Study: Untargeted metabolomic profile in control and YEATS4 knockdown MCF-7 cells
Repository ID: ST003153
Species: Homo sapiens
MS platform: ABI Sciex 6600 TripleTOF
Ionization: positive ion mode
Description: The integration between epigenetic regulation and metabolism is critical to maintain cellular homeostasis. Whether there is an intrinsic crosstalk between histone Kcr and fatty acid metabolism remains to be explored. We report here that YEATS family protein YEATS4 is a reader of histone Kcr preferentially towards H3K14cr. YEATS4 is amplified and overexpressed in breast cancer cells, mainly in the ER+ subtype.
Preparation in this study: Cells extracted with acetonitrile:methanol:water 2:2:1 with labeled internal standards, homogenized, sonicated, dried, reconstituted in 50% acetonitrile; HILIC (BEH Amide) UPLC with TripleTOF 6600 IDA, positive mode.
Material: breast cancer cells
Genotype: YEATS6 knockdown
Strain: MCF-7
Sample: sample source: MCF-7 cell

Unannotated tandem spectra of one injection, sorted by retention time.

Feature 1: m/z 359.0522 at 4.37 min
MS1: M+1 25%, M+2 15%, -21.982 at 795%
359.0557(100); 257.9784(26); 170.0565(21); 209.9989(16); 98.9805(10); 104.0550(10);
167.0243(10); 181.9615(10); 214.9584(10); 240.9992(10); 256.9749(10); 301.1546(10);
342.1055(10); 56.0472(5); 60.9574(5); 66.8840(5); 92.0711(5); 123.9184(5);
137.9622(5); 150.0517(5); 151.9669(5); 163.9761(5); 168.0393(5); 170.8951(5);
172.9368(5); 188.0187(5); 189.0028(5); 208.0241(5); 212.0180(5); 215.9651(5);
218.9972(5); 222.0002(5); 223.0799(5); 228.0060(5); 238.9940(5); 240.1099(5)

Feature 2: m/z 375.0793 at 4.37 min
256.9816(100); 359.0477(100); 188.0129(67); 228.0018(67); 256.0273(67); 274.0189(67);
284.0236(67); 323.0696(67); 334.0331(67); 84.9617(33); 99.0644(33); 120.0844(33);
142.1534(33); 145.0670(33); 193.8286(33); 199.9932(33); 205.0350(33); 210.0030(33);
243.0522(33); 244.0084(33); 254.7359(33); 258.1522(33); 259.2327(33); 271.9940(33);
274.9898(33); 283.0439(33); 289.3108(33); 289.9853(33); 294.0752(33); 315.0493(33);
329.0280(33); 337.0580(33); 346.9941(33); 355.0273(33); 357.0532(33); 367.0811(33)

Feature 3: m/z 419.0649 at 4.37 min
359.0610(100); 419.0674(70); 401.1160(50); 269.9951(37); 288.0166(37); 256.9839(25);
301.1595(25); 375.0781(25); 56.9610(12); 71.0880(12); 71.9723(12); 85.1042(12);
149.0326(12); 150.0655(12); 166.0793(12); 188.0129(12); 202.8093(12); 209.9867(12);
227.9848(12); 233.7888(12); 243.9711(12); 260.9643(12); 274.0072(12); 285.9905(12);
290.0307(12); 315.0044(12); 321.1174(12); 333.9767(12); 339.0476(12); 357.0665(12);
360.0337(12); 371.0201(12); 383.1448(12); 313.7610(11); 314.0399(11); 315.3887(11)

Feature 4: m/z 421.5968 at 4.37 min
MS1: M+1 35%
347.0648(100); 356.0448(75); 339.0865(20); 362.0337(20); 419.1220(20); 41.0388(10);
71.0868(10); 150.0655(10); 184.9958(10); 189.0994(10); 189.9933(10); 211.9913(10);
214.9543(10); 260.0094(10); 270.0113(10); 275.9345(10); 291.0224(10); 301.1253(10);
316.9955(10); 323.0696(10); 326.0217(10); 346.0026(10); 359.0424(10); 359.9990(10);
378.0179(10); 386.1160(10); 401.0850(10); 405.2727(10); 277.1708(9); 281.1367(9);
282.0211(9); 283.0558(9); 285.7220(9); 289.0168(9); 289.9254(9); 296.0644(9)

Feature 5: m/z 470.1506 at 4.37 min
321.0897(100); 339.0684(19); 304.0663(11); 275.0831(8); 319.1034(8); 328.0625(8);
330.1046(8); 346.0653(8); 347.0648(8); 356.0421(8); 366.0667(8); 60.9980(4);
104.0622(4); 183.1539(4); 198.9908(4); 252.0670(4); 255.0567(4); 273.1007(4);
276.0676(4); 277.2457(4); 285.0050(4); 287.0372(4); 296.9356(4); 305.0669(4);
307.9678(4); 312.0680(4); 325.0505(4); 337.0941(4); 357.1037(4); 367.2184(4);
368.9764(4); 383.9760(4); 410.2873(4); 447.7893(4); 336.2896(3); 337.8273(3)

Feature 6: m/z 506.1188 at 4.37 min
506.1173(100); 488.1599(5); 357.0612(4); 172.0398(3); 271.9685(3); 321.0822(3);
421.0721(3); 129.1061(1); 260.0910(1); 265.7102(1); 272.9846(1); 305.1307(1);
312.9376(1); 319.0130(1); 338.0624(1); 339.0632(1); 346.0131(1); 347.9922(1);
366.0182(1); 374.0391(1); 374.9638(1); 375.0699(1); 385.4397(1); 389.0100(1);
393.0201(1); 400.7811(1); 409.4878(1); 443.9641(1); 446.0275(1); 462.0963(1);
465.0496(1); 488.0171(1); 362.0952(1); 362.2530(1); 362.9488(1); 363.1309(1)

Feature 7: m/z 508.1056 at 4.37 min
359.0610(100); 490.1367(80); 506.1047(80); 50.0672(16); 86.0963(16); 98.8980(16);
195.8118(16); 208.0687(16); 214.0507(16); 255.1241(16); 274.0235(16); 299.8999(16);
320.1888(16); 343.0705(16); 357.0267(16); 358.9119(16); 368.0375(16); 376.0695(16);
383.0073(16); 388.0460(16); 391.0416(16); 400.4576(16); 430.0711(16); 446.1225(16);
448.0511(16); 455.2310(16); 475.3681(16); 486.5714(16); 488.1103(16); 383.3401(14);
384.0008(14); 384.7723(14); 385.7212(14); 386.2651(14); 387.0196(14); 388.4281(14)

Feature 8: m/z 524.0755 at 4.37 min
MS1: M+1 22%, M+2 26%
524.0741(100); 506.1237(19); 375.0781(7); 359.0503(4); 508.1302(4); 159.9928(2);
172.0453(2); 188.0669(2); 211.2023(2); 255.2116(2); 273.2726(2); 273.9886(2);
282.6941(2); 286.6825(2); 302.1040(2); 314.0100(2); 327.9480(2); 333.3528(2);
339.3453(2); 393.0145(2); 400.0612(2); 444.1122(2); 447.0432(2); 456.0379(2);
508.6213(2); 522.4827(2); 396.0069(2); 396.7315(2); 397.4148(2); 397.7679(2);
398.0791(2); 400.9809(2); 401.1667(2); 402.2567(2); 403.9271(2); 404.3368(2)

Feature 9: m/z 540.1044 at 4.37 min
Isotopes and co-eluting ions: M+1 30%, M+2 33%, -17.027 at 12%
540.1042(100); 524.0837(20); 420.0547(7); 524.5954(7); 101.0521(3); 105.8735(3);
248.0778(3); 283.0534(3); 285.0501(3); 296.9501(3); 308.0517(3); 314.0025(3);
364.2378(3); 375.0536(3); 381.1064(3); 388.0321(3); 391.0861(3); 393.0229(3);
419.0415(3); 448.0183(3); 449.0511(3); 452.0969(3); 454.9612(3); 464.0015(3);
467.0702(3); 496.2102(3); 506.1363(3); 507.0853(3); 509.5789(3); 522.0909(3);
538.4137(3); 407.8372(3); 409.0670(3); 409.9430(3); 410.7429(3); 410.9024(3)

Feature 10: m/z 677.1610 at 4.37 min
677.1633(100); 540.1108(13); 103.0025(9); 508.6086(9); 528.0775(9); 549.2354(9);
194.0282(4); 203.8193(4); 271.9106(4); 278.7923(4); 283.0345(4); 351.1479(4);
351.4245(4); 353.3081(4); 361.0771(4); 368.0699(4); 385.0425(4); 386.7597(4);
410.0255(4); 441.5098(4); 453.0297(4); 474.8565(4); 483.3342(4); 506.1173(4);
515.7712(4); 516.0905(4); 517.0711(4); 517.4834(4); 517.5921(4); 519.0447(4);
524.0001(4); 539.4708(4); 545.9861(4); 558.1110(4); 595.0342(4); 602.7484(4)

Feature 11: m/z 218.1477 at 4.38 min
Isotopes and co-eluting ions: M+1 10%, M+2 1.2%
85.0317(100)

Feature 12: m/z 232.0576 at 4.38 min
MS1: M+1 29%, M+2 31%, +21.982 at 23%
85.0304(100); 60.0818(4)

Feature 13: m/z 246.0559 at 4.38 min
56.9663(100); 81.9983(100); 85.0356(75); 84.0484(50); 98.9805(50); 103.0141(50);
104.1110(50); 115.9850(50); 126.0316(50); 144.0128(50); 144.9520(50); 146.9231(50);
166.0885(50); 61.0135(25); 67.9792(25); 71.9593(25); 81.0339(25); 83.0118(25);
86.1055(25); 86.9566(25); 95.9766(25); 109.0656(25); 110.0261(25); 110.9997(25);
112.0341(25); 113.1077(25); 119.9228(25); 124.0015(25); 141.1099(25); 142.0128(25);
155.9287(25); 156.0376(25); 158.9370(25); 160.0125(25); 162.0509(25); 163.9708(25)

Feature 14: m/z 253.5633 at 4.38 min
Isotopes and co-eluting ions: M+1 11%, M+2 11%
104.0536(100); 81.9995(50); 188.0092(50); 56.9663(38); 102.9584(25); 112.0088(25);
118.9521(25); 139.9869(25); 142.0027(25); 144.0229(25); 179.0069(25); 214.9422(25);
60.9663(13); 62.9285(13); 67.9815(13); 79.9823(13); 84.9592(13); 86.9539(13);
89.0342(13); 91.9593(13); 94.0042(13); 96.0220(13); 96.9885(13); 103.9275(13);
109.0201(13); 109.9952(13); 120.0845(13); 130.9974(13); 135.9935(13); 142.9825(13);
161.9632(13); 166.9009(13); 170.0402(13); 171.0074(13); 172.0584(13); 189.0087(13)

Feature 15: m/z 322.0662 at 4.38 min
104.1081(100); 61.0091(40); 86.1029(40); 109.9893(40); 188.0208(40); 204.0422(40);
55.9852(20); 56.9844(20); 67.9815(20); 76.9314(20); 82.0021(20); 84.1089(20);
98.9791(20); 100.1107(20); 104.9285(20); 105.1129(20); 112.0118(20); 118.9537(20);
124.0766(20); 141.9994(20); 144.0043(20); 172.0270(20); 173.0368(20); 176.0726(20);
183.0362(20); 183.9843(20); 190.0090(20); 191.0138(20); 192.0037(20); 229.0663(20);
232.1695(20); 249.1239(20); 256.0230(20); 257.0562(20); 258.0554(20); 261.0258(20)

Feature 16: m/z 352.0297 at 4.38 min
194.0323(100); 247.7284(50); 75.0448(25); 122.9442(25); 125.8550(25); 154.0043(25);
188.0535(25); 198.9870(25); 199.9934(25); 220.9609(25); 237.9829(25); 281.9482(25);
282.1866(25); 288.0002(25); 339.1437(25); 239.0746(21); 239.7705(21); 241.9341(21);
242.9670(21); 245.2065(21); 246.0259(21); 246.8223(21); 249.2038(21); 250.8348(21);
251.1488(21); 252.2056(21); 260.2318(21); 266.0702(21); 267.2590(21); 268.2110(21);
270.0116(21); 272.1032(21); 272.7736(21); 276.0281(21); 277.9133(21); 279.0742(21)

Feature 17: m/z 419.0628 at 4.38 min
401.1023(100); 359.0533(80); 240.0448(40); 270.0046(40); 283.8297(40); 288.0264(40);
291.2241(40); 357.0588(40); 383.1479(40); 57.0714(20); 59.9946(20); 122.0980(20);
125.9070(20); 138.1523(20); 149.0327(20); 230.0735(20); 243.9669(20); 245.9840(20);
250.0964(20); 256.2142(20); 256.9728(20); 260.9713(20); 269.0195(20); 271.0379(20);
274.0191(20); 277.0869(20); 286.0359(20); 287.0993(20); 288.2029(20); 297.9805(20);
301.1451(20); 315.9633(20); 320.0432(20); 328.0221(20); 331.0350(20); 346.1284(20)

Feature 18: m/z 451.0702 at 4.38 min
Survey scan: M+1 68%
451.0730(100); 360.0100(31); 261.9872(20); 303.9955(20); 319.1036(20); 320.1288(20);
356.0743(20); 359.0027(20); 401.1135(20); 433.1108(20); 102.9784(10); 121.0659(10);
123.1344(10); 151.0416(10); 188.0073(10); 239.8967(10); 245.0855(10); 264.0316(10);
285.9765(10); 287.0232(10); 301.9773(10); 305.9884(10); 324.0533(10); 326.0296(10);
327.9992(10); 335.1543(10); 342.2279(10); 347.0729(10); 349.9720(10); 355.0885(10);
362.9117(10); 372.9150(10); 385.7050(10); 387.2162(10); 391.0725(10); 392.0013(10)

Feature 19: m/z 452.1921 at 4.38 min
321.0900(100); 303.1335(52); 243.0612(12); 304.0518(12); 332.0356(12); 347.0651(12);
348.0817(12); 356.0478(12); 357.0668(12); 70.0915(6); 118.0343(6); 121.9893(6);
145.8162(6); 150.8551(6); 184.8641(6); 189.0532(6); 228.0508(6); 270.0092(6);
273.0917(6); 286.0977(6); 288.0169(6); 289.7008(6); 305.0795(6); 319.1212(6);
320.1011(6); 329.7782(6); 330.0258(6); 337.2622(6); 338.1144(6); 339.0790(6);
361.0053(6); 375.0893(6); 382.7134(6); 391.9874(6); 392.1099(6); 410.3930(6)

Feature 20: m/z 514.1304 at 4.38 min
383.1617(100); 303.1311(67); 321.0774(67); 348.8372(67); 364.0584(67); 454.2244(67);
65.9677(33); 123.9342(33); 126.9230(33); 172.0455(33); 189.9818(33); 194.0245(33);
206.1192(33); 229.0132(33); 268.2455(33); 269.9123(33); 298.0461(33); 302.7960(33);
315.8084(33); 320.8584(33); 322.0451(33); 323.0750(33); 335.7128(33); 336.1455(33);
356.0743(33); 357.0509(33); 357.9464(33); 365.0674(33); 368.9092(33); 392.0292(33);
393.9013(33); 414.9781(33); 416.6603(33); 419.8622(33); 431.3315(33); 446.2565(33)

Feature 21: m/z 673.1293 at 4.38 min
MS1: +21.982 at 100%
524.0778(100); 514.1229(48); 194.0343(32); 620.2150(32); 41.0362(16); 151.1384(16);
171.8999(16); 175.0856(16); 220.8398(16); 227.9531(16); 269.9169(16); 305.2268(16);
316.1007(16); 417.0419(16); 443.8283(16); 479.8465(16); 508.0957(16); 533.4689(16);
540.1635(16); 541.9974(16); 547.9817(16); 554.6374(16); 570.0507(16); 577.0919(16);
591.1022(16); 594.1403(16); 602.4350(16); 630.6428(16); 633.1157(16); 639.3192(16);
652.9331(16); 70.8879(14); 73.9192(14); 77.0621(14); 83.0285(14); 523.1677(14)

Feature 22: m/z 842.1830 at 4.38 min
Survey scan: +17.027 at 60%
842.1951(100); 524.0842(18); 700.3662(18); 60.0327(9); 126.1311(9); 176.0707(9);
184.9559(9); 189.0010(9); 194.0304(9); 210.0582(9); 211.0656(9); 252.2971(9);
309.9616(9); 329.3980(9); 358.0049(9); 366.0965(9); 375.3452(9); 381.1698(9);
395.6996(9); 404.8573(9); 441.4806(9); 441.7878(9); 447.7540(9); 450.9417(9);
462.3052(9); 490.2336(9); 508.0672(9); 542.0858(9); 551.1313(9); 554.8856(9);
570.9368(9); 607.9736(9); 651.0635(9); 668.6042(9); 672.4180(9); 673.0996(9)

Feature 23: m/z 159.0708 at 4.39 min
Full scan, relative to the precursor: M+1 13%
98.9777(100); 54.9886(43); 71.9545(25); 117.0606(21); 132.0854(20); 115.0576(17);
130.0725(16); 142.0697(13); 49.9569(6); 143.0816(6); 56.9631(3); 61.9402(3);
62.0608(3); 72.0881(3); 73.9579(3); 85.0356(3); 103.0568(3); 125.8881(3);
157.0733(3)

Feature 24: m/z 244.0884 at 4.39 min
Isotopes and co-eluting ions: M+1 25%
101.0126(100); 101.9541(42); 56.9663(28); 83.0029(28); 98.9791(28); 105.1100(28);
111.0130(28); 112.9120(28); 124.0296(28); 143.0463(28); 54.9834(14); 56.0472(14);
71.9521(14); 84.0007(14); 86.0990(14); 93.0921(14); 95.0289(14); 97.0687(14);
104.1124(14); 107.8450(14); 117.0652(14); 118.0846(14); 130.9379(14); 132.0886(14);
138.8254(14); 140.9213(14); 142.0061(14); 148.8852(14); 151.9411(14); 154.0566(14);
157.0786(14); 166.9354(14); 170.0530(14); 186.0967(14); 184.0968(12); 188.0535(12)

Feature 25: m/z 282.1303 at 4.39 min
150.0828(100); 98.9791(67); 240.9973(22); 61.0113(5); 67.9815(5); 70.0350(5);
152.0624(5); 198.0860(5); 259.0089(5)

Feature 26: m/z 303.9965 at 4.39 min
104.0580(100); 202.9396(100); 82.8723(67); 86.0977(67); 98.9777(67); 104.9919(67);
110.0777(67); 112.0103(67); 119.9567(67); 154.9458(67); 156.0165(67); 172.9499(67);
173.0737(67); 182.9678(67); 188.0150(67); 286.0716(67); 287.1636(67); 58.0695(33);
66.9841(33); 69.0739(33); 81.9919(33); 102.9584(33); 111.0560(33); 112.9269(33);
130.9331(33); 138.0928(33); 141.9107(33); 144.0752(33); 145.9299(33); 150.0897(33);
156.9553(33); 158.8962(33); 162.9000(33); 163.0238(33); 175.9402(33); 184.0510(33)

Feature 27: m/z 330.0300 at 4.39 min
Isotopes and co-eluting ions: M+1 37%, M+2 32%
188.0073(100); 198.9870(52); 70.0644(39); 102.9542(26); 109.1023(26); 136.0706(26);
156.9694(26); 217.1172(26); 127.9575(13); 132.1080(13); 137.1382(13); 137.9739(13);
138.9595(13); 139.9736(13); 144.0094(13); 146.9282(13); 150.0673(13); 171.0515(13);
173.0331(13); 179.8804(13); 182.0507(13); 182.9944(13); 186.9701(13); 189.0029(13);
200.9684(13); 206.0244(13); 207.0342(13); 209.9299(13); 212.0509(13); 212.2372(13);
217.0013(13); 222.2099(13); 234.9659(13); 240.8184(13); 251.7683(13); 252.0538(13)

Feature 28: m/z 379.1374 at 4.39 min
188.0131(100); 319.1112(22); 102.9499(9); 206.0264(9); 248.0448(6); 337.1228(6);
79.9848(4); 112.0103(4); 142.0044(4); 144.0212(4); 214.1003(4); 214.9648(4);
232.1138(4); 302.0847(4)

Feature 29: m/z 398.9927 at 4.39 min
256.9774(100); 286.0383(52); 339.0635(42); 102.0563(31); 188.0169(31); 319.1187(31);
98.9805(21); 140.9430(21); 190.0090(21); 248.0382(21); 250.1097(21); 296.9673(21);
342.0564(21); 43.9331(10); 56.9472(10); 97.0314(10); 136.0624(10); 137.0543(10);
147.1156(10); 156.9570(10); 186.0527(10); 189.0087(10); 192.0991(10); 202.1995(10);
203.0037(10); 208.0324(10); 208.2534(10); 214.9504(10); 227.0819(10); 241.0125(10);
257.2478(10); 268.0315(10); 270.0462(10); 284.0665(10); 298.0897(10); 298.9955(10)

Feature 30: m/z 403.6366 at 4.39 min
338.0886(100); 346.0160(54); 107.1441(36); 126.9737(36); 214.9628(36); 303.7799(36);
321.1177(36); 347.1122(36); 363.0295(36); 70.0656(18); 72.8933(18); 104.9775(18);
106.8882(18); 134.0486(18); 150.0673(18); 175.1321(18); 188.0073(18); 191.0565(18);
192.8751(18); 216.2608(18); 219.8989(18); 220.9881(18); 222.0130(18); 231.0295(18);
232.9646(18); 245.9994(18); 257.0562(18); 258.0305(18); 270.9823(18); 271.9734(18);
274.8712(18); 299.9610(18); 318.7548(18); 321.9493(18); 326.0017(18); 326.3342(18)

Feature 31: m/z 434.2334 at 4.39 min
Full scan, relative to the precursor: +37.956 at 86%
303.1385(100); 338.0938(42); 212.2413(28); 330.0998(28); 339.0790(28); 55.0094(14);
76.0758(14); 172.0270(14); 186.0546(14); 187.2238(14); 193.9893(14); 211.1963(14);
225.0913(14); 240.8097(14); 241.0758(14); 243.0656(14); 256.9706(14); 257.1306(14);
265.1769(14); 270.0693(14); 270.9754(14); 285.1239(14); 286.1048(14); 294.9437(14);
312.0708(14); 314.0700(14); 315.0796(14); 315.9233(14); 321.1001(14); 329.0996(14);
331.0324(14); 345.9924(14); 375.0811(14); 393.0483(14); 394.8502(14); 402.2965(14)

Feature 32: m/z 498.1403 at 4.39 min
498.1378(100); 256.9706(28); 399.1288(28); 487.8903(28); 47.9666(14); 122.8383(14);
133.0660(14); 163.8934(14); 169.0100(14); 198.0326(14); 208.1499(14); 249.0463(14);
268.8144(14); 274.7524(14); 287.7737(14); 303.1458(14); 303.2461(14); 307.8473(14);
343.0865(14); 350.0825(14); 351.3932(14); 353.0602(14); 367.1649(14); 368.9578(14);
374.9614(14); 377.2454(14); 391.3700(14); 392.4662(14); 394.0547(14); 396.9362(14);
407.0092(14); 408.2889(14); 409.9291(14); 414.9666(14); 415.9721(14); 419.3699(14)

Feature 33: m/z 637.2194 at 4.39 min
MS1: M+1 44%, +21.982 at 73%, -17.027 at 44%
506.1083(100); 488.1635(61); 533.0762(30); 577.0919(30); 42.9927(15); 67.9236(15);
103.1068(15); 145.0485(15); 185.8112(15); 187.7896(15); 209.1487(15); 257.8342(15);
303.2486(15); 307.7067(15); 309.6845(15); 338.7866(15); 345.9323(15); 359.8527(15);
367.9085(15); 403.6790(15); 429.2646(15); 457.0293(15); 487.0866(15); 489.1949(15);
498.1378(15); 504.1247(15); 506.3043(15); 524.1260(15); 534.3554(15); 552.3395(15);
554.0120(15); 574.1011(15); 620.9922(15); 635.1826(15); 474.0457(13); 476.9816(13)

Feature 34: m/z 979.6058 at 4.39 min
979.6136(100); 316.0157(12); 355.6978(12); 47.9939(6); 74.0703(6); 129.1110(6);
272.1960(6); 293.1508(6); 304.8316(6); 340.0450(6); 374.7111(6); 383.4533(6);
416.1814(6); 423.8108(6); 448.7270(6); 488.1511(6); 498.2946(6); 506.1526(6);
515.9984(6); 520.1376(6); 568.5182(6); 575.5432(6); 606.4776(6); 622.9866(6);
706.2736(6); 766.1403(6); 770.0858(6); 779.3447(6); 803.6202(6); 833.1571(6);
853.5632(6); 897.0850(6); 897.2997(6); 919.1580(6); 949.5760(6); 949.7709(6)

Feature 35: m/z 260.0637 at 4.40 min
98.9777(100); 130.0532(5)

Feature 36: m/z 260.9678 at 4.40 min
98.9763(100); 99.9827(11); 102.9726(11); 126.9894(8); 130.0516(8); 67.9826(4);
81.9982(4); 86.0950(4); 91.0572(4); 102.0577(4); 104.1209(4); 111.0100(4);
131.0536(4); 132.9573(4); 139.9785(4); 141.0396(4); 145.9892(4); 147.0882(4);
154.9527(4); 157.0643(4); 158.0504(4); 160.0034(4); 169.0409(4); 170.0291(4);
187.9936(4); 218.9515(4); 253.3069(4); 180.0763(3); 182.8992(3); 186.0697(3);
186.9718(3); 187.0910(3); 189.0124(3); 189.2057(3); 189.8693(3); 192.0736(3)

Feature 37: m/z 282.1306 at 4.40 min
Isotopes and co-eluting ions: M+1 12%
150.0827(100); 98.9777(63); 240.9949(22); 61.0123(6); 188.0129(6); 116.9891(4);
152.0761(4); 198.0858(4); 198.9888(4); 200.0767(4); 204.0119(4); 220.1134(4)

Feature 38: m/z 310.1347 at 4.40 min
170.0547(100); 98.9805(80); 150.0844(60); 228.0166(60); 56.9652(40); 154.9946(40);
179.0387(40); 180.0744(40); 184.0108(40); 190.0204(40); 194.0302(40); 240.9927(40);
40.0305(20); 40.9686(20); 46.0673(20); 57.0724(20); 61.0101(20); 86.1028(20);
101.0719(20); 102.0633(20); 104.9500(20); 116.8553(20); 132.1030(20); 136.0770(20);
137.0871(20); 163.9419(20); 173.0237(20); 178.0828(20); 181.0526(20); 188.0052(20);
197.0547(20); 209.1079(20); 221.9835(20); 222.1364(20); 227.0139(20); 228.8259(20)

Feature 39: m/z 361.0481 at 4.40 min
301.1546(100); 170.0511(84); 230.0797(83); 98.9777(56); 188.0071(52); 153.0291(39);
189.0221(37); 240.9992(29); 320.1284(29); 198.9828(22); 284.1302(22); 56.9663(15);
83.9774(15); 187.1506(15); 214.9688(15); 215.9631(15); 283.1409(15); 302.0210(15);
327.1290(15); 361.0450(15); 116.0016(7); 117.0742(7); 124.0452(7); 139.9153(7);
142.0294(7); 142.9756(7); 152.0362(7); 154.8599(7); 165.9960(7); 171.0385(7);
181.9273(7); 186.0774(7); 194.1751(7); 195.9868(7); 196.9462(7); 199.9773(7)

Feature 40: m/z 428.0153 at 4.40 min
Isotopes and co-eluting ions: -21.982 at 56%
346.0052(100); 270.0206(51); 230.0755(25); 98.9763(17); 188.0090(17); 286.0428(17);
305.7816(17); 320.1058(17); 384.0091(17); 428.0189(17); 45.9768(8); 120.0151(8);
129.9715(8); 133.0351(8); 163.1637(8); 170.0547(8); 186.9219(8); 210.0580(8);
214.9646(8); 232.9730(8); 247.9959(8); 270.9127(8); 280.1173(8); 283.0439(8);
296.9550(8); 301.1619(8); 304.9908(8); 316.0429(8); 319.1711(8); 325.0201(8);
325.9862(8); 326.0978(8); 327.9302(8); 328.0447(8); 352.0703(8); 354.0825(8)
